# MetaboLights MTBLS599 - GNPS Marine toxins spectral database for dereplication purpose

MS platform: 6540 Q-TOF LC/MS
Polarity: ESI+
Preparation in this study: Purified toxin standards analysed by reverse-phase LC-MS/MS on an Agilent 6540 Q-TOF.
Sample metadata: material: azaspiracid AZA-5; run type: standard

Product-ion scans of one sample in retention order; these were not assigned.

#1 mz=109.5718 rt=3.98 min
++++ (over 50%) at m/z 62.9286, 89.0593.
+++ (20 to 50%) at m/z 64.9269, 67.0540, 70.0648, 77.0381, 79.0532, 81.0690, 87.0437, 91.0538.
++ (5 to 20%) at m/z 65.0378, 68.0484, 69.0686, 71.0495, 71.0845, 73.0274, 73.0645, 80.0527, 83.0847, 88.0752, 90.9756, 93.0675, 94.0641, 95.0843, 99.0436, 102.0670, 105.0680, 107.0846.

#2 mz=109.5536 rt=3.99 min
++++ (over 50%) at m/z 62.9285.
+++ (20 to 50%) at m/z 64.9262, 67.0534, 70.0644, 77.0381, 79.0539, 81.0688, 87.0436, 89.0589, 91.0536.
++ (5 to 20%) at m/z 65.0379, 69.0335, 69.0689, 71.0481, 71.0851, 73.0277, 73.0649, 80.0510, 83.0501, 84.9594, 88.0750, 90.9762, 93.0688, 94.0641, 95.0857, 99.0429, 105.0686, 107.0852.

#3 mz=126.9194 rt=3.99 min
++++ (over 50%) at m/z 62.9285, 64.9267, 70.0650, 89.0592, 119.0847.
+++ (20 to 50%) at m/z 67.0538, 77.0381, 79.0539, 87.0436, 88.0749, 91.0532, 107.0846.
++ (5 to 20%) at m/z 65.0380, 69.0338, 69.0692, 71.0486, 71.0858, 73.0282, 80.0554, 81.0691, 83.0492, 83.0852, 90.9764, 93.0693, 95.0844, 97.0634, 102.0681, 105.0695.

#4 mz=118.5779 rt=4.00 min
++++ (over 50%) at m/z 62.9285, 64.9269, 70.0649, 89.0592.
+++ (20 to 50%) at m/z 67.0538, 77.0384, 79.0540, 87.0433, 88.0745, 91.0534, 107.0851.
++ (5 to 20%) at m/z 65.0376, 69.0330, 69.0700, 71.0491, 71.0848, 72.9368, 73.0279, 80.0543, 81.0694, 83.0490, 85.0278, 90.9758, 93.0688, 95.0836, 99.0427, 105.0691, 117.0683.

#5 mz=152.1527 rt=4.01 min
++++ (over 50%) at m/z 119.0847.
+++ (20 to 50%) at m/z 62.9284, 70.0651, 107.0849.
++ (5 to 20%) at m/z 64.9265, 65.0393, 67.0541, 69.0332, 69.0690, 71.0487, 73.0280, 77.0381, 79.0540, 81.0693, 87.0439, 88.0746, 89.0594, 91.0539, 93.0695, 105.0691, 120.0870, 133.0855, 135.0791.
+ (up to 5%) at m/z 71.0853, 73.0643, 83.0481, 95.0846, 99.0435.

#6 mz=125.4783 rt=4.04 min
++++ (over 50%) at m/z 119.0848.
+++ (20 to 50%) at m/z 62.9287, 107.0849.
++ (5 to 20%) at m/z 64.9267, 67.0537, 69.0331, 70.0651, 73.0280, 77.0381, 79.0538, 83.0491, 87.0433, 88.0750, 89.0593, 91.0539, 105.0686, 120.0882.
+ (up to 5%) at m/z 60.0807, 65.0381, 69.0687, 71.0489, 80.0528, 81.0691, 85.0281, 90.9752, 93.0691, 95.0848, 117.0688.

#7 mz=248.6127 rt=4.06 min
++++ (over 50%) at m/z 119.0738.
+++ (20 to 50%) at m/z 107.0747.
++ (5 to 20%) at m/z 62.9226, 64.9206, 67.0474, 69.0263, 70.0575, 73.0208, 77.0308, 79.0465, 87.0355, 89.0508, 91.0450, 120.0765, 135.0670.
+ (up to 5%) at m/z 65.0314, 69.0626, 80.0466, 83.0408, 85.0198, 88.0671, 93.0592, 95.0749, 105.0590, 108.0777, 117.0565, 133.0512, 133.0738.

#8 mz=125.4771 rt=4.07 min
++++ (over 50%) at m/z 119.0849.
+++ (20 to 50%) at m/z 107.0849.
++ (5 to 20%) at m/z 62.9284, 64.9266, 69.0332, 70.0649, 77.0381, 79.0543, 87.0434, 89.0592, 91.0537, 120.0878.
+ (up to 5%) at m/z 60.0811, 65.0386, 67.0536, 69.0695, 71.0485, 73.0281, 81.0697, 83.0485, 85.0277, 88.0746, 93.0690, 99.0433, 102.0673, 105.0693, 108.0880, 117.0687.

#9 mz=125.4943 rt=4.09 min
++++ (over 50%) at m/z 62.9287, 119.0848.
+++ (20 to 50%) at m/z 64.9268, 70.0646, 89.0591, 91.0540, 107.0850.
++ (5 to 20%) at m/z 65.0387, 67.0542, 68.0493, 69.0327, 69.0694, 71.0479, 71.0854, 73.0275, 73.0648, 77.0382, 79.0534, 80.0542, 81.0695, 83.0493, 87.0438, 88.0751, 93.0686, 95.0841, 97.0645, 105.0693, 120.0875.

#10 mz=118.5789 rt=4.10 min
++++ (over 50%) at m/z 62.9284, 70.0647, 89.0594.
+++ (20 to 50%) at m/z 64.9267, 67.0537, 69.0697, 73.0278, 77.0381, 79.0539, 87.0434, 88.0751, 91.0535, 107.0849.
++ (5 to 20%) at m/z 65.0383, 69.0332, 71.0480, 71.0848, 73.0641, 80.0530, 81.0691, 83.0481, 84.0789, 90.9765, 93.0682, 95.0854, 102.0674, 105.0692, 117.0688.

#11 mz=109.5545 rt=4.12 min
++++ (over 50%) at m/z 62.9286, 70.0649, 89.0591.
+++ (20 to 50%) at m/z 64.9271, 77.0380, 87.0438, 88.0752, 91.0538.
++ (5 to 20%) at m/z 65.0376, 67.0539, 68.0501, 69.0335, 69.0695, 71.0485, 71.0853, 73.0281, 73.0641, 79.0536, 80.0531, 81.0705, 83.0485, 90.9757, 93.0690, 95.0844, 102.0670, 102.0901, 105.0692, 107.0845.

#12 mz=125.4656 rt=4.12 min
++++ (over 50%) at m/z 62.9223, 70.0578, 89.0503.
+++ (20 to 50%) at m/z 64.9205, 77.0308, 88.0661, 91.0447, 119.0734.
++ (5 to 20%) at m/z 60.0748, 65.0314, 67.0464, 69.0627, 71.0414, 71.0784, 72.9289, 73.0206, 73.0566, 79.0457, 80.0445, 81.0617, 87.0348, 90.9677, 93.0600, 95.0753, 99.0336, 102.0566, 105.0583, 107.0741.

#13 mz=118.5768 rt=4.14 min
++++ (over 50%) at m/z 62.9286, 70.0649, 89.0592.
+++ (20 to 50%) at m/z 64.9266, 73.0280, 77.0387, 81.0692, 87.0436, 88.0752, 91.0542.
++ (5 to 20%) at m/z 60.0806, 65.0387, 67.0538, 68.0498, 69.0692, 71.0482, 71.0856, 73.0646, 79.0539, 80.0520, 90.9763, 93.0695, 95.0844, 97.0650, 102.0670, 105.0693, 106.0654, 107.0844.

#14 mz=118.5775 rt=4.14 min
++++ (over 50%) at m/z 62.9285, 70.0649, 89.0596.
+++ (20 to 50%) at m/z 64.9267, 67.0539, 73.0286, 77.0383, 87.0431, 88.0751, 91.0536.
++ (5 to 20%) at m/z 60.0804, 65.0386, 69.0328, 69.0695, 71.0495, 71.0677, 71.0849, 73.0645, 79.0541, 80.0534, 81.0694, 83.0852, 93.0695, 95.0843, 102.0676, 105.0692, 106.0649, 107.0846.

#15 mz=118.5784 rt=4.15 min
++++ (over 50%) at m/z 62.9286, 70.0648, 89.0592.
+++ (20 to 50%) at m/z 64.9266, 67.0538, 77.0387, 87.0436, 88.0753, 91.0537.
++ (5 to 20%) at m/z 65.0380, 69.0704, 71.0488, 71.0848, 72.0810, 73.0279, 73.0636, 79.0532, 80.0536, 81.0694, 83.0481, 84.0805, 90.9760, 93.0686, 95.0846, 102.0671, 105.0689, 106.0653, 107.0852.

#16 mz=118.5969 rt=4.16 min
++++ (over 50%) at m/z 62.9286, 70.0648, 89.0589.
+++ (20 to 50%) at m/z 64.9268, 67.0536, 73.0281, 77.0383, 79.0534, 87.0436, 88.0755.
++ (5 to 20%) at m/z 65.0376, 68.0495, 69.0329, 69.0693, 71.0481, 71.0848, 73.0644, 80.0538, 81.0695, 83.0492, 90.9767, 91.0530, 93.0686, 95.0848, 101.0599, 102.0671, 105.0699, 107.0847.

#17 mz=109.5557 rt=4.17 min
++++ (over 50%) at m/z 62.9286, 70.0648, 89.0591.
+++ (20 to 50%) at m/z 64.9267, 73.0275, 77.0381, 87.0433, 88.0751.
++ (5 to 20%) at m/z 60.0457, 65.0379, 67.0537, 69.0696, 71.0487, 71.0856, 73.0648, 79.0533, 80.0538, 81.0691, 83.0495, 83.0849, 90.9751, 91.0536, 93.0686, 94.0659, 95.0852, 102.0680, 105.0691, 107.0846.

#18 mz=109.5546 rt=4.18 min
++++ (over 50%) at m/z 62.9285, 70.0649, 89.0593.
+++ (20 to 50%) at m/z 64.9266, 67.0539, 73.0280, 77.0379, 87.0431, 88.0751.
++ (5 to 20%) at m/z 60.0798, 65.0386, 69.0694, 71.0484, 71.0853, 73.0643, 79.0544, 80.0541, 81.0696, 83.0493, 83.0854, 91.0533, 93.0702, 95.0847, 97.0648, 99.0439, 102.0663, 105.0691, 107.0829.

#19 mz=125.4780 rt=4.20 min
++++ (over 50%) at m/z 62.9285, 70.0650, 89.0593.
+++ (20 to 50%) at m/z 64.9270, 73.0274, 77.0383, 87.0435, 88.0753.
++ (5 to 20%) at m/z 65.0378, 67.0538, 68.0506, 69.0690, 71.0490, 71.0851, 79.0536, 80.0526, 81.0693, 83.0852, 90.9760, 91.0538, 93.0692, 95.0855, 102.0667, 105.0693, 107.0841, 117.0676, 119.0850, 123.1167.

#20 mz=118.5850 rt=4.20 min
++++ (over 50%) at m/z 62.9233, 70.0584, 89.0516.
+++ (20 to 50%) at m/z 64.9210, 67.0479, 73.0218, 77.0316, 87.0358, 88.0674, 91.0450.
++ (5 to 20%) at m/z 65.0330, 69.0275, 69.0635, 71.0428, 71.0790, 73.0576, 79.0470, 80.0468, 81.0621, 83.0773, 90.9675, 93.0608, 95.0763, 99.0349, 102.0569, 105.0599, 107.0735, 115.0433.

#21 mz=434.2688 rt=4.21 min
++++ (over 50%) at m/z 62.9287, 70.0648, 89.0595.
+++ (20 to 50%) at m/z 64.9266, 67.0541, 73.0282, 77.0378, 79.0537, 87.0434.
++ (5 to 20%) at m/z 65.0383, 69.0697, 71.0487, 71.0850, 73.0643, 80.0509, 81.0695, 84.0807, 88.0753, 90.9760, 91.0536, 93.0695, 95.0850, 97.0655, 102.0657, 105.0693, 107.0853, 121.0991, 133.0856.

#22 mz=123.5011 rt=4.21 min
++++ (over 50%) at m/z 62.9286, 70.0649, 89.0595.
+++ (20 to 50%) at m/z 64.9265, 67.0535, 69.0694, 73.0281, 77.0383, 79.0539, 81.0690, 87.0435, 88.0750, 91.0533.
++ (5 to 20%) at m/z 65.0386, 71.0486, 71.0850, 73.0643, 80.0530, 83.0483, 83.0854, 93.0690, 95.0852, 102.0678, 102.0903, 105.0698, 107.0855, 109.1011, 115.0528.

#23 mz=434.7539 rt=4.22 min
++++ (over 50%) at m/z 62.9287, 89.0588.
+++ (20 to 50%) at m/z 64.9268, 67.0535, 70.0648, 73.0281, 77.0385, 87.0438, 88.0754, 133.0848.
++ (5 to 20%) at m/z 65.0384, 69.0698, 71.0486, 71.0849, 79.0536, 80.0523, 81.0697, 83.0489, 83.0855, 90.9761, 91.0543, 93.0676, 95.0844, 105.0689, 109.0998, 119.0856, 123.0807, 159.0659.

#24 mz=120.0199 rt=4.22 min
++++ (over 50%) at m/z 62.9286, 89.0594.
+++ (20 to 50%) at m/z 64.9267, 67.0536, 70.0647, 73.0281, 77.0383, 87.0435.
++ (5 to 20%) at m/z 65.0383, 69.0699, 71.0487, 71.0854, 73.0633, 79.0543, 80.0529, 81.0699, 83.0484, 88.0754, 90.9766, 91.0537, 93.0695, 95.0848, 99.0431, 102.0681, 105.0688, 107.0856, 109.1005, 113.0583.

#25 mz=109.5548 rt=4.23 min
++++ (over 50%) at m/z 62.9286, 70.0648, 89.0592.
+++ (20 to 50%) at m/z 64.9270, 67.0538, 73.0282, 77.0381, 79.0539, 87.0434, 91.0538.
++ (5 to 20%) at m/z 65.0386, 69.0334, 69.0698, 71.0483, 71.0854, 73.0647, 80.0538, 81.0689, 83.0499, 88.0751, 90.9755, 93.0691, 95.0843, 97.0649, 99.0420, 102.0674, 105.0692, 107.0834.

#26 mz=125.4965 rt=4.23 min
++++ (over 50%) at m/z 62.9288, 70.0648, 89.0590.
+++ (20 to 50%) at m/z 64.9266, 67.0538, 73.0277, 77.0380, 87.0436, 88.0751.
++ (5 to 20%) at m/z 65.0374, 69.0691, 71.0488, 71.0858, 73.0644, 79.0533, 80.0533, 81.0693, 83.0854, 91.0538, 93.0693, 95.0860, 99.0436, 102.0666, 105.0698, 107.0843, 119.0853, 121.0992, 123.0801.

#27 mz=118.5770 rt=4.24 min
++++ (over 50%) at m/z 62.9287, 70.0651, 89.0593.
+++ (20 to 50%) at m/z 64.9266, 67.0540, 69.0694, 73.0278, 77.0381, 79.0540, 81.0691, 87.0436.
++ (5 to 20%) at m/z 60.0797, 65.0382, 71.0488, 71.0850, 73.0639, 80.0534, 83.0493, 83.0850, 88.0753, 90.9758, 91.0536, 93.0700, 95.0840, 102.0670, 102.0910, 105.0689, 107.0844.

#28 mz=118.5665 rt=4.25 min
++++ (over 50%) at m/z 62.9228, 64.9211, 89.0513.
+++ (20 to 50%) at m/z 69.0628, 70.0585, 73.0213, 77.0311, 79.0465, 87.0355, 91.0454.
++ (5 to 20%) at m/z 65.0323, 67.0480, 71.0424, 71.0790, 73.0579, 80.0461, 81.0619, 83.0409, 88.0671, 90.9685, 93.0605, 94.0551, 95.0768, 97.0562, 102.0572, 105.0596, 107.0742, 113.0475.

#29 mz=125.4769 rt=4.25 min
++++ (over 50%) at m/z 62.9286, 89.0591.
+++ (20 to 50%) at m/z 64.9268, 67.0540, 70.0649, 73.0278, 77.0384, 87.0436.
++ (5 to 20%) at m/z 65.0386, 69.0696, 71.0486, 71.0850, 73.0641, 79.0534, 80.0540, 81.0694, 83.0846, 88.0756, 90.9763, 91.0539, 93.0690, 95.0852, 97.0638, 102.0666, 105.0685, 107.0843, 119.0845, 123.0804.

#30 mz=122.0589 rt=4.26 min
++++ (over 50%) at m/z 62.9286, 89.0589.
+++ (20 to 50%) at m/z 64.9270, 70.0649, 73.0284, 77.0381, 79.0545, 81.0693, 87.0437, 91.0538.
++ (5 to 20%) at m/z 65.0384, 67.0540, 69.0697, 71.0491, 71.0851, 73.0645, 80.0532, 83.0497, 83.0846, 88.0752, 93.0695, 95.0851, 99.0433, 105.0696, 107.0847, 109.0998, 113.0599, 119.0849.

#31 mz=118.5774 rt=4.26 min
++++ (over 50%) at m/z 62.9287, 89.0595.
+++ (20 to 50%) at m/z 64.9267, 70.0645, 73.0284, 77.0383, 87.0435.
++ (5 to 20%) at m/z 65.0386, 67.0540, 69.0695, 71.0484, 71.0849, 73.0644, 79.0540, 80.0524, 81.0689, 83.0854, 88.0754, 90.9757, 91.0537, 93.0689, 95.0852, 97.0643, 99.0437, 102.0665, 105.0689, 107.0846, 109.1004.

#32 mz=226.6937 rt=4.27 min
++++ (over 50%) at m/z 62.9288, 89.0595.
+++ (20 to 50%) at m/z 64.9268, 67.0539, 70.0646, 73.0282, 77.0380, 79.0538, 87.0432, 91.0539, 133.0854.
++ (5 to 20%) at m/z 65.0383, 69.0696, 71.0488, 71.0855, 73.0640, 80.0537, 81.0698, 88.0752, 90.9753, 93.0692, 95.0846, 97.0646, 105.0704, 107.0847, 109.1000, 119.0854, 159.0650.

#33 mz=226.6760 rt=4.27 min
++++ (over 50%) at m/z 62.9287, 89.0590.
+++ (20 to 50%) at m/z 64.9270, 67.0538, 70.0654, 73.0280, 77.0382, 81.0699, 87.0438, 91.0541, 133.0851.
++ (5 to 20%) at m/z 65.0382, 69.0697, 71.0490, 71.0848, 73.0642, 79.0538, 80.0534, 83.0488, 88.0751, 90.9761, 93.0682, 95.0847, 102.0663, 105.0686, 107.0855, 115.0523, 119.0846.

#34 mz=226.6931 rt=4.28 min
++++ (over 50%) at m/z 62.9288, 89.0595.
+++ (20 to 50%) at m/z 64.9268, 67.0535, 70.0646, 73.0283, 77.0384, 87.0435, 91.0537.
++ (5 to 20%) at m/z 65.0376, 69.0697, 71.0490, 71.0855, 73.0638, 79.0537, 80.0535, 81.0698, 83.0854, 88.0752, 93.0689, 95.0849, 99.0436, 102.0675, 105.0690, 107.0843, 133.0856, 135.1157, 159.0640.

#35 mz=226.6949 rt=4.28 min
++++ (over 50%) at m/z 62.9286, 89.0594.
+++ (20 to 50%) at m/z 64.9268, 67.0535, 70.0644, 73.0281, 77.0385, 87.0433, 91.0538.
++ (5 to 20%) at m/z 69.0692, 71.0491, 71.0849, 73.0640, 79.0543, 80.0536, 81.0695, 88.0754, 90.9765, 93.0695, 95.0845, 102.0669, 105.0694, 107.0851, 109.0998, 115.0518, 133.0863, 135.1163, 159.0639.

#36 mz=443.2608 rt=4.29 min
++++ (over 50%) at m/z 62.9286, 89.0589.
+++ (20 to 50%) at m/z 64.9268, 67.0536, 69.0696, 70.0653, 73.0282, 77.0380, 87.0436, 91.0536, 133.0853.
++ (5 to 20%) at m/z 65.0380, 71.0490, 71.0852, 73.0644, 79.0536, 80.0538, 81.0700, 83.0494, 88.0751, 93.0684, 95.0850, 99.0437, 105.0690, 107.0844, 109.1009, 123.0806, 135.1154.

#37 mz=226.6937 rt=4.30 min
++++ (over 50%) at m/z 62.9287, 89.0592.
+++ (20 to 50%) at m/z 64.9268, 67.0540, 70.0649, 73.0281, 77.0381, 87.0436, 91.0537, 133.0863.
++ (5 to 20%) at m/z 69.0696, 71.0489, 71.0849, 73.0648, 79.0539, 80.0527, 81.0700, 88.0753, 90.9761, 93.0685, 95.0850, 97.0655, 105.0690, 107.0841, 119.0845, 124.0811, 135.1158, 159.0648.

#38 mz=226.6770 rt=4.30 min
++++ (over 50%) at m/z 62.9286, 89.0590.
+++ (20 to 50%) at m/z 64.9267, 67.0538, 70.0644, 73.0282, 77.0383, 87.0432, 91.0533, 95.0850.
++ (5 to 20%) at m/z 60.0441, 65.0374, 69.0694, 71.0486, 71.0853, 73.0637, 79.0542, 80.0541, 81.0692, 83.0848, 88.0748, 93.0694, 99.0434, 105.0693, 107.0846, 109.1001, 133.0863, 135.1157.

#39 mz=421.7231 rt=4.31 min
++++ (over 50%) at m/z 62.9287, 89.0593.
+++ (20 to 50%) at m/z 64.9267, 67.0534, 70.0646, 73.0276, 77.0380, 87.0440.
++ (5 to 20%) at m/z 65.0385, 69.0692, 71.0850, 73.0647, 79.0537, 80.0545, 81.0697, 88.0752, 90.9759, 91.0539, 93.0694, 95.0851, 102.0668, 105.0690, 107.0844, 119.0843, 123.0798, 133.0857, 135.1169, 159.0656.

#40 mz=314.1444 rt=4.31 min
++++ (over 50%) at m/z 62.9285, 89.0594.
+++ (20 to 50%) at m/z 64.9267, 69.0692, 70.0648, 77.0383, 87.0433, 91.0541, 93.0688, 133.0852.
++ (5 to 20%) at m/z 65.0382, 67.0533, 71.0489, 71.0848, 73.0281, 73.0644, 79.0536, 80.0534, 81.0696, 94.0644, 95.0854, 105.0692, 107.0840, 109.1000, 113.0582, 119.0852, 135.1154, 159.0650.

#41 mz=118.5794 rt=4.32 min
++++ (over 50%) at m/z 62.9284, 64.9269, 89.0590.
+++ (20 to 50%) at m/z 67.0538, 70.0643, 73.0278, 77.0382, 79.0537, 87.0433, 91.0538, 95.0848.
++ (5 to 20%) at m/z 65.0380, 69.0329, 69.0692, 71.0489, 71.0850, 73.0646, 80.0532, 81.0697, 83.0490, 83.0846, 88.0752, 90.9760, 93.0688, 97.0646, 99.0435, 105.0700, 107.0843.

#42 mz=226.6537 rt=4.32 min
++++ (over 50%) at m/z 62.9223, 89.0507.
+++ (20 to 50%) at m/z 64.9203, 67.0470, 70.0578, 77.0310, 79.0460, 87.0346, 91.0444, 107.0742, 133.0722.
++ (5 to 20%) at m/z 65.0315, 69.0623, 71.0414, 71.0774, 73.0209, 73.0574, 80.0450, 81.0607, 93.0595, 95.0756, 99.0340, 102.0572, 105.0589, 109.0898, 119.0733, 124.0699, 135.1036.

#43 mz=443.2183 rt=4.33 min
++++ (over 50%) at m/z 62.9233, 64.9212, 89.0516.
+++ (20 to 50%) at m/z 67.0482, 70.0587, 73.0219, 77.0314, 79.0468, 81.0625, 87.0365, 91.0464, 133.0737.
++ (5 to 20%) at m/z 69.0632, 71.0433, 71.0790, 73.0582, 80.0471, 83.0774, 88.0669, 90.9681, 93.0614, 95.0764, 99.0358, 105.0604, 107.0750, 119.0743, 135.1044, 159.0509.

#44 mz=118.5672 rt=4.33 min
++++ (over 50%) at m/z 62.9232, 89.0516.
+++ (20 to 50%) at m/z 64.9209, 67.0477, 70.0587, 73.0215, 77.0316, 91.0456, 95.0764.
++ (5 to 20%) at m/z 65.0326, 69.0637, 71.0429, 73.0576, 79.0470, 80.0461, 81.0623, 83.0418, 83.0782, 87.0355, 88.0674, 90.9675, 93.0605, 94.0562, 101.0502, 102.0581, 105.0609, 107.0754, 109.0901.

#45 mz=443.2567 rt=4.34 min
++++ (over 50%) at m/z 62.9286, 89.0592.
+++ (20 to 50%) at m/z 64.9265, 67.0537, 69.0699, 70.0650, 73.0279, 77.0382, 81.0700, 87.0436, 91.0538, 133.0852.
++ (5 to 20%) at m/z 65.0381, 71.0479, 73.0643, 79.0539, 80.0528, 83.0492, 83.0859, 88.0751, 93.0698, 95.0854, 97.0643, 102.0679, 107.0847, 119.0842, 123.0797, 135.1158.

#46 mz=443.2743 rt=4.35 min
++++ (over 50%) at m/z 62.9288, 89.0591.
+++ (20 to 50%) at m/z 64.9266, 67.0536, 69.0691, 70.0653, 77.0382, 87.0437, 133.0854.
++ (5 to 20%) at m/z 65.0378, 71.0487, 73.0285, 73.0640, 79.0536, 80.0537, 81.0690, 83.0484, 88.0743, 90.9755, 91.0539, 93.0699, 95.0856, 97.0643, 105.0685, 107.0849, 123.0807, 135.1153, 159.0662.

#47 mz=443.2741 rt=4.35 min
++++ (over 50%) at m/z 62.9286, 89.0592.
+++ (20 to 50%) at m/z 64.9266, 67.0538, 70.0648, 73.0279, 87.0433.
++ (5 to 20%) at m/z 65.0384, 69.0692, 71.0493, 73.0637, 77.0381, 79.0534, 80.0530, 81.0696, 83.0485, 88.0753, 90.9759, 91.0533, 93.0694, 95.0849, 97.0647, 105.0691, 107.0843, 115.0515, 133.0858, 135.1162, 159.0660.

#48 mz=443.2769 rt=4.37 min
++++ (over 50%) at m/z 62.9286, 89.0591.
+++ (20 to 50%) at m/z 64.9270, 67.0533, 70.0649, 73.0275, 77.0379, 79.0539, 87.0436, 91.0538, 133.0851.
++ (5 to 20%) at m/z 65.0381, 69.0688, 71.0486, 80.0531, 81.0692, 88.0750, 90.9764, 93.0686, 95.0850, 97.0645, 99.0433, 102.0674, 105.0694, 107.0841, 121.1004, 123.0795, 135.1159.

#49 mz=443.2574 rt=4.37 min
++++ (over 50%) at m/z 62.9286, 89.0594.
+++ (20 to 50%) at m/z 64.9266, 67.0532, 70.0646, 73.0280, 77.0383, 87.0437, 133.0855.
++ (5 to 20%) at m/z 65.0384, 69.0697, 71.0490, 71.0852, 73.0643, 79.0537, 80.0538, 81.0692, 83.0494, 83.0852, 90.9761, 91.0539, 93.0694, 95.0843, 99.0434, 107.0855, 121.1013, 135.1147, 159.0629.

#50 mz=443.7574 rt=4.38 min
++++ (over 50%) at m/z 62.9287, 64.9267, 89.0593.
+++ (20 to 50%) at m/z 67.0537, 70.0646, 73.0282, 77.0380, 81.0700, 87.0436, 91.0535, 133.0855.
++ (5 to 20%) at m/z 65.0379, 69.0695, 71.0485, 73.0647, 79.0537, 80.0540, 83.0847, 88.0753, 93.0690, 95.0848, 102.0673, 105.0687, 107.0855, 119.0838, 123.0813, 135.1161, 159.0641.

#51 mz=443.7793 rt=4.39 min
++++ (over 50%) at m/z 62.9286, 89.0593.
+++ (20 to 50%) at m/z 64.9271, 73.0279, 77.0382, 87.0436, 133.0855.
++ (5 to 20%) at m/z 60.0804, 65.0379, 67.0539, 69.0322, 69.0700, 70.0655, 71.0490, 71.0851, 73.0644, 79.0526, 80.0534, 81.0693, 90.9760, 91.0534, 93.0690, 95.0843, 99.0437, 105.0692, 107.0850, 123.0803, 159.0638.
